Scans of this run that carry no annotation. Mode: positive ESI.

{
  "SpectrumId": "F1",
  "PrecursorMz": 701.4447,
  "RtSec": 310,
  "MZ": [389.268,371.261,353.243,325.250,335.236,699.315,390.273,147.120,354.248,326.254,197.136,639.311,145.101,698.322,407.280,307.239,578.277,171.115],
  "intensity": [999,419,395,241,240,186,175,149,136,119,116,100,96,96,93,89,81,80]
}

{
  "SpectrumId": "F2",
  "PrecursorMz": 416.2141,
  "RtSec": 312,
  "MZ": [119.085,135.080,120.089,281.134,107.085,416.220,111.045,175.150,129.060],
  "intensity": [999,184,134,44,35,33,25,22,21]
}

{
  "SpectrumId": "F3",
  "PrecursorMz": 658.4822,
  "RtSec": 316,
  "MZ": [175.134,117.091,233.177,291.215,118.095,658.474,176.138,465.339,656.325,596.258,349.256,292.220,330.203,253.221,103.137,234.181,264.077,309.239],
  "intensity": [999,852,435,164,142,140,123,114,111,84,82,79,77,75,73,73,70,65]
}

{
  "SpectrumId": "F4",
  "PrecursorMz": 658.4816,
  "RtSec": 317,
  "MZ": [117.091,175.134,233.175,291.213,465.349,343.113,349.257,269.182,118.093,658.484,655.291,99.080,497.198,349.182,655.340,115.074,177.148,97.067],
  "intensity": [999,564,262,215,88,75,73,71,69,69,68,65,64,58,56,52,52,51]
}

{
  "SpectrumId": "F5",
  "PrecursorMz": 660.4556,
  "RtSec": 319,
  "MZ": [117.090,175.133,233.174,185.153,335.165,658.461,157.106,225.057,253.218,349.187,657.229,658.397,173.131,201.123,256.256,349.256,190.966,222.138],
  "intensity": [999,664,638,355,299,174,141,141,135,125,125,125,122,122,122,122,115,115]
}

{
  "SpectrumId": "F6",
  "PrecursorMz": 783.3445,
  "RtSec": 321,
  "MZ": [783.335,724.323,779.413,359.230,177.109,167.085,543.276,595.312,663.308,221.136,115.052,166.082,544.255,323.259,781.398,283.208,389.197,717.331],
  "intensity": [999,108,101,86,76,68,68,68,67,65,63,63,62,60,60,59,59,59]
}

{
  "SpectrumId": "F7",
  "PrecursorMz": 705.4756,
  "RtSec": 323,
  "MZ": [357.279,358.283,373.273,355.264,375.288,339.270,337.257,356.262,215.180,374.282,359.287,161.132,376.297,345.204,133.102,247.171,189.166,195.137],
  "intensity": [999,233,139,124,83,76,64,42,39,37,31,28,28,25,25,25,24,22]
}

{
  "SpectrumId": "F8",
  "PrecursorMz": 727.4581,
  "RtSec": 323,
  "MZ": [415.281,413.268,414.268,416.286,725.340,433.294,667.298,357.274,323.260,665.314,285.185,269.210,177.107,434.297,373.280,415.234,666.308,133.088],
  "intensity": [999,766,262,213,125,124,97,79,77,61,60,56,49,41,39,39,39,37]
}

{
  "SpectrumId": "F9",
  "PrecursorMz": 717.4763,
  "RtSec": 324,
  "MZ": [355.263,373.275,357.280,337.253,356.265,374.281,338.257,358.280,213.163,261.184,135.118,145.102,223.149,285.222,319.240,175.146,227.183,225.166],
  "intensity": [999,762,437,349,235,230,107,100,86,59,58,57,57,50,50,48,45,44]
}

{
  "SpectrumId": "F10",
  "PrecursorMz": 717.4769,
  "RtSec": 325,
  "MZ": [355.264,373.275,337.253,357.277,374.277,356.268,338.258,133.101,211.148,319.246,161.132,285.223,229.158,299.209,241.195,225.166,145.100,227.180],
  "intensity": [999,769,307,274,194,193,103,61,48,46,44,44,42,42,39,35,34,34]
}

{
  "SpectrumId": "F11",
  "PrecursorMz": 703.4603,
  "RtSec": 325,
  "MZ": [373.273,355.263,337.252,374.277,357.280,356.266,225.164,285.182,645.316,338.257,135.115,213.160,133.100,319.243,345.210,173.133,169.102,185.136],
  "intensity": [999,846,325,310,261,223,152,128,98,86,82,76,62,61,54,50,50,47]
}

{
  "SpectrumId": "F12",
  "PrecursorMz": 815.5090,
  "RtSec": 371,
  "MZ": [227.201,813.012,813.512,133.086,89.060,228.205,177.113,221.139,247.206,291.231,87.045,309.191,265.166,359.282,811.548,124.082,121.064],
  "intensity": [999,182,154,149,146,132,70,39,37,35,31,28,28,22,20,20,20]
}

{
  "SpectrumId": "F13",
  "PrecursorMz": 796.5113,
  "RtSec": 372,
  "MZ": [796.512,793.978,793.477,595.331,133.086,794.480,792.556,89.060,227.201,228.205,177.113],
  "intensity": [999,49,47,25,23,20,20,17,17,15,15]
}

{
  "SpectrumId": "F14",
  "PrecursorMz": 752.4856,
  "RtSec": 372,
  "MZ": [752.486,749.951,749.449,133.086,750.455,551.304,89.061,177.113,221.139],
  "intensity": [999,61,54,42,34,29,26,23,18]
}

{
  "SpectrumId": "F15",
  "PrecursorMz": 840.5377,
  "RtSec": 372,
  "MZ": [840.538,227.200,837.498,228.204,838.007,639.359,133.086,837.592],
  "intensity": [999,36,34,26,25,19,15,13]
}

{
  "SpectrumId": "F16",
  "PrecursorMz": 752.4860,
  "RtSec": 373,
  "MZ": [752.486,551.304,227.201,749.452,89.060,228.204,749.952,133.087],
  "intensity": [999,29,21,20,17,16,15,15]
}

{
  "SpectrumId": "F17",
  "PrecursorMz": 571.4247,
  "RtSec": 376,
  "MZ": [227.201,228.204,553.395,571.425,89.060,133.087,554.398,177.112],
  "intensity": [999,162,141,85,47,44,39,24]
}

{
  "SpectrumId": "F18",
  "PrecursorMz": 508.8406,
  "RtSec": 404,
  "MZ": [255.233,227.200,256.234,89.061,133.085,228.206,507.289,95.088,199.128,506.324,80.058,500.326,232.124,188.116,211.200,315.210,223.157,177.110],
  "intensity": [999,303,223,202,179,149,143,62,58,58,52,46,44,42,41,40,38,37]
}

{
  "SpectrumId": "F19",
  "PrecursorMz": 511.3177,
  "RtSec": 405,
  "MZ": [511.318,255.231,227.200,256.237,228.206,89.059,177.116,133.087,257.238,155.099,508.815,117.093,500.828,144.077,232.130,337.228,188.101,509.349],
  "intensity": [999,807,338,130,125,71,45,34,33,31,30,29,29,29,29,29,26,25]
}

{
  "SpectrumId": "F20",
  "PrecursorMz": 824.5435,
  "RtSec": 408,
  "MZ": [824.544,595.332,256.236,255.232,820.589],
  "intensity": [999,29,27,23,19]
}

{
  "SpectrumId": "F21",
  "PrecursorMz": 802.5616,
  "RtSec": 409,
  "MZ": [255.232,256.236,802.562,133.086,177.112,89.060,257.239,387.311],
  "intensity": [999,155,79,64,49,47,25,22]
}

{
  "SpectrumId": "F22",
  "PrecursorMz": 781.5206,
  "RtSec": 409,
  "MZ": [779.514,781.521],
  "intensity": [999,102]
}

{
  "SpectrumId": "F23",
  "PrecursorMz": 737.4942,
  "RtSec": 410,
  "MZ": [735.488,737.495],
  "intensity": [999,105]
}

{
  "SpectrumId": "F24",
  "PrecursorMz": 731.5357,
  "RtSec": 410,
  "MZ": [255.232,731.536,256.236,713.504,133.086,89.060,714.510,507.275,177.112],
  "intensity": [999,263,180,89,61,56,33,24,21]
}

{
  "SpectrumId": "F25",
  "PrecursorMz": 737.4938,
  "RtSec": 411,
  "MZ": [735.488,737.494],
  "intensity": [999,105]
}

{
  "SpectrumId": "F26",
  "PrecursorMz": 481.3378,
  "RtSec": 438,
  "MZ": [283.263,133.088,89.059,284.266,177.113,479.332,199.126,265.165,239.237,155.098,131.073,80.057,85.102,285.267,115.076,175.094,156.097,124.080],
  "intensity": [999,287,271,183,138,95,77,67,62,57,51,44,36,34,28,28,26,24]
}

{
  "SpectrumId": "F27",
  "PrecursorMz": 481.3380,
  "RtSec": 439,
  "MZ": [283.263,284.267,89.060,133.086,177.113,285.268,239.235,95.087,309.190,131.071],
  "intensity": [999,245,218,202,163,38,26,23,21,21]
}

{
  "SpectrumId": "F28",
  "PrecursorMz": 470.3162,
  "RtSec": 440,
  "MZ": [283.262,284.267,89.059,133.083,232.128,239.240,340.215,470.316,121.100,166.093,177.111,348.189,245.753,188.100,427.275,95.084,123.114,351.204],
  "intensity": [999,130,83,65,31,31,31,31,30,30,28,24,24,23,23,21,21,21]
}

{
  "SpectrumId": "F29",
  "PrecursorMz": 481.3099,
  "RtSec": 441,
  "MZ": [283.264,481.307,89.059,133.086,284.268,177.113,221.140,479.337,239.233,124.081,81.070,136.169,265.164,470.311,95.085],
  "intensity": [999,945,208,187,176,153,55,47,36,26,25,24,22,22,21]
}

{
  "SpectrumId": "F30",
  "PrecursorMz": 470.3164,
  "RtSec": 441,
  "MZ": [283.263,284.265,239.236,133.086,144.077,85.102,89.059,83.086,470.311,188.103,254.139,285.262,165.165,177.116,467.308],
  "intensity": [999,191,109,67,65,52,44,44,37,33,27,26,25,25,21]
}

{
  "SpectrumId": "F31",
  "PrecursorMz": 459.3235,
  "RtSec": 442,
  "MZ": [283.263,133.086,89.060,284.268,177.114,239.239,87.044,221.141,397.246],
  "intensity": [999,269,249,204,93,30,28,25,24]
}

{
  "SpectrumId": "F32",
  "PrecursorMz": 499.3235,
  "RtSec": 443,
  "MZ": [499.323,497.344,95.087,177.164,210.124,486.338,233.790,261.254,379.310,133.087,383.291,158.050,496.201,221.135,121.100,149.131,163.145,397.728],
  "intensity": [999,109,64,61,57,57,56,55,53,52,49,47,47,44,41,40,40,40]
}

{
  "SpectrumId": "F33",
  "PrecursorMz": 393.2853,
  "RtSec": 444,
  "MZ": [283.262,177.115,89.062,284.268,133.093,123.114,155.098,107.066,237.126,134.090,328.208,175.089,309.186,113.131,146.098,239.236,132.101,391.259],
  "intensity": [999,327,216,150,148,140,87,84,76,74,74,71,66,63,63,63,58,58]
}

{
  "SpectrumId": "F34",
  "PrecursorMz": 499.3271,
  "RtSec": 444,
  "MZ": [499.324,497.341,441.331,381.305,81.072,166.088,440.257,261.256,150.142,260.255,123.115,337.320,107.085,165.167,199.149,319.136,89.060,117.089],
  "intensity": [999,156,129,107,88,83,65,58,55,50,47,45,43,42,42,42,40,40]
}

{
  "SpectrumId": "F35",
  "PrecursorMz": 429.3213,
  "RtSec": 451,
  "MZ": [283.261,429.325,284.264,427.305,80.046,205.126,102.072,109.101,283.128,119.085,309.276,146.083,89.059,165.093,173.059,80.960,111.119,295.325],
  "intensity": [999,821,348,163,101,101,89,89,79,74,74,72,69,62,62,59,57,57]
}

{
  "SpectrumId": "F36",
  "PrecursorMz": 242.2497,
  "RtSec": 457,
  "MZ": [242.249,85.101,145.097,113.134,83.085,240.253,221.266,135.091,218.869,226.038,224.241],
  "intensity": [999,161,120,85,78,65,60,58,58,51,46]
}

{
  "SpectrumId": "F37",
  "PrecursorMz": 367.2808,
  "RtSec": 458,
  "MZ": [367.279,147.116,349.319,83.087,328.199,136.953,233.220,305.327,315.302,109.100,365.276,273.263,341.914,138.911,271.187,305.816,355.081,241.911],
  "intensity": [999,165,113,101,96,93,90,87,84,81,75,72,67,61,55,55,55,46]
}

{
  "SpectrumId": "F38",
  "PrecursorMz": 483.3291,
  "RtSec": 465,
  "MZ": [483.326,481.350,481.556,421.334,246.242,464.438,87.048,387.031,83.078,363.328,481.395,347.062,463.277,459.396,332.206,115.112,118.094,336.364],
  "intensity": [999,477,54,45,44,43,41,41,39,38,38,37,35,33,32,30,30,30]
}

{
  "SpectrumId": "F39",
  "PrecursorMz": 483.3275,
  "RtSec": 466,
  "MZ": [481.351,483.328,361.310,203.127,480.561,119.088,87.038,257.158,382.996,239.112,250.186,291.168,177.112,95.088,283.262,407.788,290.291,303.263],
  "intensity": [999,639,84,54,54,50,49,49,49,47,47,43,41,40,40,40,38,38]
}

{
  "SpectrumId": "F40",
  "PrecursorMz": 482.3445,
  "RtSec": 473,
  "MZ": [311.295,89.061,95.085,166.091,267.271,312.299,188.104,97.101,184.099,87.045,133.086,326.306,419.312,162.086,231.205,237.152,165.163,365.219],
  "intensity": [999,100,73,70,69,67,43,43,40,35,31,30,30,30,30,30,29,29]
}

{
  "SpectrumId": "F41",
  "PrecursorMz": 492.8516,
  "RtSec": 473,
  "MZ": [311.295,133.086,89.059,177.113,312.298,221.138,80.054,95.086,166.089,146.093],
  "intensity": [999,254,246,194,173,41,25,23,23,22]
}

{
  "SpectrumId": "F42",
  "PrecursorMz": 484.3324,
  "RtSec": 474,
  "MZ": [311.295,312.296,89.061,133.087,109.102,188.103,481.359,83.084,166.089,97.105,177.110,333.186,173.150,113.130,421.246,85.097,313.299,481.270],
  "intensity": [999,159,94,64,52,46,39,38,36,32,32,29,27,26,26,25,24,23]
}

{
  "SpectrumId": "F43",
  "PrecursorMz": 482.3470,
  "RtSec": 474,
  "MZ": [311.295,312.300,89.059,144.076,267.269,482.348,227.194,351.197,239.148,123.118,188.101,115.110,133.086,83.085,479.280,166.091,463.403,177.111],
  "intensity": [999,256,140,96,84,76,67,65,57,49,40,40,40,38,36,33,33,32]
}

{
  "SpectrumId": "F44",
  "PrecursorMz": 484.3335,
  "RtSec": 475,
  "MZ": [311.295,312.298,481.353,109.103,267.266,232.135,464.406,482.374,175.133,482.343,97.102,351.203,333.187,85.103,81.033,214.152],
  "intensity": [999,160,53,38,36,28,28,27,27,26,25,25,23,22,22,20]
}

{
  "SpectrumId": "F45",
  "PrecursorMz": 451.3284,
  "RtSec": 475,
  "MZ": [311.296,133.087,312.300,89.061,221.134,81.072,177.117,171.144,183.173,134.089,313.306,311.225,152.927,267.269,281.116,125.133,318.700,266.153],
  "intensity": [999,528,276,250,80,74,65,55,46,43,43,42,37,34,33,31,31,30]
}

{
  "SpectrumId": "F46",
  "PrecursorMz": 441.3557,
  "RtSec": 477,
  "MZ": [441.353,311.289,439.342,123.121,315.183,439.504,214.172,438.503,259.156,341.120,98.985,267.270,178.104,151.150,87.042,383.322,425.385,321.313],
  "intensity": [999,238,72,51,43,40,39,39,38,38,36,36,35,33,32,30,30,29]
}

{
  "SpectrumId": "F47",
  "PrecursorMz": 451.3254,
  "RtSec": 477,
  "MZ": [311.293,312.299,133.085,89.059,177.116,183.177,448.786,98.985,221.135,85.104,126.067,194.233,412.023,196.085,312.212,177.090,121.102,240.104],
  "intensity": [999,338,254,181,128,96,91,78,67,64,64,58,58,53,52,50,49,49]
}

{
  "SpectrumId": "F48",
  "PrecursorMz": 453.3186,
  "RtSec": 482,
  "MZ": [453.317,95.085,451.354,143.028,98.983,171.139,127.117,394.768,260.058,311.311,311.293,395.303,187.074,369.223,395.777,408.326,390.752],
  "intensity": [999,102,69,62,59,59,57,55,52,50,45,43,42,33,31,31,29]
}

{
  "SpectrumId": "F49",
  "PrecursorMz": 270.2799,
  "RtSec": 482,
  "MZ": [270.277,132.065,167.148,217.198,226.253,220.033],
  "intensity": [999,45,41,40,37,25]
}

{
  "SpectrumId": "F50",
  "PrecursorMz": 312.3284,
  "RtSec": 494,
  "MZ": [312.328,85.088,153.130,200.860,143.085,228.005,270.283,271.260,165.164,295.306],
  "intensity": [999,39,34,33,27,25,25,23,21,21]
}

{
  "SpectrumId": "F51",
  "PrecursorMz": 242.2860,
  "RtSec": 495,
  "MZ": [242.286,85.102,101.062,135.081],
  "intensity": [999,151,30,26]
}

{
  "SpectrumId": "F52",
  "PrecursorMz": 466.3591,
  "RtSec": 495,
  "MZ": [133.086,177.110,195.126,83.085,105.067,89.061,247.200,227.202,223.064,318.198,289.293,147.116,263.139,301.052,341.312,463.392,179.178,446.370],
  "intensity": [999,856,856,734,734,673,673,652,591,591,551,510,510,510,510,510,448,448]
}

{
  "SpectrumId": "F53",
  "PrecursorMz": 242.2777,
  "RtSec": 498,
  "MZ": [85.100,83.087,181.123,182.163,239.963],
  "intensity": [999,182,182,140,140]
}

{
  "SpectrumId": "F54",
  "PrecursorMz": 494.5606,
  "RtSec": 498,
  "MZ": [494.567,117.088,123.118,433.344,115.074,492.801,317.310,151.150,156.089,98.984,490.968,255.232,197.186,125.131,164.087,373.306,95.046,284.181],
  "intensity": [999,144,127,122,119,119,116,100,95,92,92,89,84,79,79,79,76,76]
}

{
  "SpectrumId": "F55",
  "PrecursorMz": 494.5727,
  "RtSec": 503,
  "MZ": [494.567,283.182,109.072,178.908,246.166,87.045,224.168,221.228,431.390,215.790,98.983,433.347,476.302,255.225,183.205,195.122,319.300,447.230],
  "intensity": [999,112,90,83,83,81,78,73,71,68,66,66,66,59,56,54,54,51]
}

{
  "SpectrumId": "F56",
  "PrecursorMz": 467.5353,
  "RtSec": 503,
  "MZ": [467.541,422.357,219.965,347.209,121.104,137.127,289.249,100.122,133.087,299.076,283.268,305.141,119.083,228.201,178.136,227.199,255.235,351.321],
  "intensity": [999,100,91,88,83,80,80,77,77,71,68,65,63,63,60,57,57,54]
}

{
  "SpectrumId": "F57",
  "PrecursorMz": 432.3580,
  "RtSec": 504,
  "MZ": [191.109,432.355,164.087,98.985,283.261,192.111,193.095,415.356,165.085,163.113,245.153,198.996,385.317,82.074,90.975,429.365,153.163,247.023],
  "intensity": [999,291,194,167,141,132,112,112,100,97,94,88,82,68,68,68,65,65]
}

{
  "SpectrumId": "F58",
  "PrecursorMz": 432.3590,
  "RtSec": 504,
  "MZ": [191.107,432.360,151.075,164.085,98.985,192.117,194.994,128.060,176.085,135.082,165.090,218.132,83.086,240.903,415.098,178.117,203.107,111.117],
  "intensity": [999,480,162,151,140,101,71,67,67,58,52,44,42,42,41,40,40,38]
}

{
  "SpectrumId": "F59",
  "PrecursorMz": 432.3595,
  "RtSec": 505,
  "MZ": [432.359,191.107,164.082,189.092,151.076,98.983,415.349,192.111,135.083,152.084,205.124,293.284,165.090,176.080,414.331,123.082,311.296,81.071],
  "intensity": [999,811,375,262,257,144,112,93,78,71,66,62,56,56,52,51,49,48]
}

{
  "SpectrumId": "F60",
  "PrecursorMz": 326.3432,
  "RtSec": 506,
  "MZ": [326.340,284.294,285.296,99.099,125.056,87.046,271.241,201.160,199.117,286.309,256.260,286.843,203.883,241.866,268.298,263.227,281.046],
  "intensity": [999,624,366,66,62,57,57,53,51,44,42,42,40,40,40,37,35]
}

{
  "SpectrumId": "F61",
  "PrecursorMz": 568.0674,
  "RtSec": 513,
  "MZ": [227.200,117.093,117.056,310.315,566.422,565.418,176.138,177.115,311.296,175.133,149.128,283.254,233.136,327.339,203.158,565.345,130.082,146.113],
  "intensity": [999,390,352,273,217,164,162,140,140,135,122,119,117,114,109,109,106,103]
}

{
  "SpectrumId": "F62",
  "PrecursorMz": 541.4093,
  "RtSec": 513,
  "MZ": [541.404,538.542,203.136,87.047,283.285,539.524,117.092,275.105,175.134,299.304,177.123,227.205,215.145,200.177,505.451,299.066,536.164,394.214],
  "intensity": [999,339,181,158,120,117,112,110,97,92,84,82,71,69,69,66,66,64]
}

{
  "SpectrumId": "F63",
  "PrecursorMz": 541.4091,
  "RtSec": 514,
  "MZ": [541.410,538.533,103.076,539.433,283.272,522.406,233.179,133.086,227.202,337.189,356.068,83.085,453.539,311.268,372.108,145.085,202.020,215.121],
  "intensity": [999,105,98,93,86,79,77,71,67,64,62,60,60,59,59,57,57,55]
}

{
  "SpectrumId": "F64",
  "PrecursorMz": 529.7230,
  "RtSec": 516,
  "MZ": [117.090,175.133,233.174,204.155,527.384,115.074,146.111,176.138,289.191,291.211,175.098,231.137,174.157,108.086,136.104,81.031,171.137,368.283],
  "intensity": [999,535,358,135,131,124,124,113,98,96,92,92,76,72,72,68,63,61]
}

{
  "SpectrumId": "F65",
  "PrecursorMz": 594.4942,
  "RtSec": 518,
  "MZ": [339.326,340.331,227.203,310.313,173.153,311.294,577.460,115.115,133.091,233.174,283.271,87.044,89.058,341.330,339.283,116.086,116.069,177.117],
  "intensity": [999,350,229,229,198,174,153,149,133,113,104,102,100,100,91,82,78,78]
}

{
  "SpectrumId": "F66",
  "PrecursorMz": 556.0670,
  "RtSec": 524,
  "MZ": [553.409,554.407,117.094,175.133,227.202,215.144,146.108,467.305,157.122,233.176,133.086,228.112,373.380,186.126,327.198,176.147,445.329,157.103],
  "intensity": [999,360,210,167,104,102,69,69,67,67,63,62,60,58,58,51,51,48]
}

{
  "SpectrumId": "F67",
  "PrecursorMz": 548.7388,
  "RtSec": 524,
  "MZ": [117.091,175.133,227.203,311.299,146.113,546.610,199.173,233.170,101.095,291.210,108.087,494.002,116.997,262.191,117.063,137.109,118.091,81.075],
  "intensity": [999,539,513,222,199,196,190,184,148,139,130,119,116,104,98,98,95,89]
}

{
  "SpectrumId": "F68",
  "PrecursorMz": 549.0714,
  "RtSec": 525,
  "MZ": [117.091,175.133,233.176,311.293,227.201,199.173,99.080,309.231,108.085,465.345,101.058,546.616,546.869,256.233,200.176,115.074,146.115,166.132],
  "intensity": [999,838,526,494,364,309,206,191,185,173,170,138,138,129,123,120,112,112]
}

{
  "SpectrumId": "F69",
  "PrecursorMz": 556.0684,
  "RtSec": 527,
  "MZ": [553.409,554.415,117.090,175.132,233.171,186.120,81.031,137.109,349.264,302.207,244.173,101.097,176.136,389.261,227.198,204.154,228.203,101.060],
  "intensity": [999,575,415,360,161,141,135,124,100,88,85,82,77,71,64,63,60,57]
}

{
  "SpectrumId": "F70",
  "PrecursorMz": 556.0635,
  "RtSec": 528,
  "MZ": [117.093,553.408,81.032,227.199,186.124,244.164,175.137,233.177,215.145,291.220,299.747,115.072,554.423,447.837,148.846,253.204,266.291,220.790],
  "intensity": [999,501,422,362,353,347,344,220,205,205,199,166,157,145,130,130,130,124]
}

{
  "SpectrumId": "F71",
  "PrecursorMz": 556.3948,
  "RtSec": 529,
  "MZ": [117.091,175.136,233.174,186.125,157.104,81.030,215.144,349.259,124.088,554.429,146.116,227.200,553.400,553.304,273.183,98.982,313.192,302.205],
  "intensity": [999,786,571,303,300,295,260,252,234,234,223,215,213,151,144,138,135,120]
}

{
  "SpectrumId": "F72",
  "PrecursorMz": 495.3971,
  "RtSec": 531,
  "MZ": [98.985,435.356,89.060,240.870,267.170,284.801,457.338,435.433,433.339,493.546,457.143,437.198,133.089,135.115,80.975,355.212,254.256,309.104],
  "intensity": [999,214,129,99,99,94,91,86,80,78,75,70,64,64,62,62,59,59]
}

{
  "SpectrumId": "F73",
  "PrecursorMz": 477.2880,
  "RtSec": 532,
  "MZ": [98.984,435.356,267.170,365.168,436.365,309.106,116.996,253.037,477.284],
  "intensity": [999,187,130,45,42,39,35,30,24]
}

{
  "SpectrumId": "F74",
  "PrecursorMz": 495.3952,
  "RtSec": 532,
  "MZ": [98.984,492.554,435.370,267.170,493.542,133.090,457.386,457.345,234.174,436.368,115.080,475.388,246.015,249.157,117.069,228.971,83.085,186.129],
  "intensity": [999,168,158,154,115,76,76,68,63,63,57,57,55,53,51,51,47,47]
}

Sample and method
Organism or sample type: Homo sapiens
Mass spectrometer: maXis impact HD
This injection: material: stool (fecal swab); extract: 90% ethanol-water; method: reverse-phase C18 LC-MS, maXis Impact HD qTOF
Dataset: American Gut Phase 1 - Metabolomics
